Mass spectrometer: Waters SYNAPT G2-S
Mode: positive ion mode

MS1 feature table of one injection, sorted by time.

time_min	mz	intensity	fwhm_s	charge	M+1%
0.36	256.963	6.6e2	24	-	-
0.43	551.630	9.9e2	16	-	-
0.51	528.513	5.3e2	30	1	45
0.51	763.217	4.9e2	22	-	-
0.57	423.199	1.5e3	4	-	-
0.59	253.049	9.7e2	4	-	-
0.59	149.024	5.2e2	5	-	-
0.61	218.118	2.4e3	3	-	-
0.61	158.095	2.2e3	4	-	-
0.61	762.218	1.4e3	12	-	-
0.61	156.080	1.3e3	3	-	-
0.61	289.179	1.1e3	3	-	-
0.61	181.049	1.0e3	3	-	-
0.63	181.064	2.2e3	3	-	-
0.63	127.039	1.9e3	4	-	-
0.63	178.123	1.5e3	7	-	-
0.63	103.054	6.6e2	10	-	-
0.63	296.257	6.2e2	5	-	-
0.63	131.071	4.9e2	7	-	-
0.64	152.062	2.3e3	5	-	-
0.64	251.163	1.9e3	5	-	-
0.64	273.112	1.1e3	14	-	-
0.64	197.059	9.6e2	10	-	-
0.64	177.164	9.4e2	6	-	-
0.64	315.050	8.3e2	6	-	-
0.66	267.157	2.3e3	4	-	-
0.66	351.179	1.8e3	5	-	-
0.66	206.153	1.1e3	5	-	-
0.66	165.128	1.1e3	5	-	-
0.66	187.148	8.4e2	7	-	-
0.66	129.070	8.3e2	4	-	-
0.66	291.194	7.3e2	4	-	-
0.66	219.100	6.8e2	7	-	-
0.66	147.044	6.7e2	12	-	-
0.66	119.049	5.9e2	6	-	-
0.66	130.159	4.8e2	9	-	-
0.68	265.141	2.2e3	5	-	-
0.68	232.133	2.0e3	5	-	-
0.68	228.102	1.9e3	9	-	-
0.68	195.100	1.8e3	3	-	-
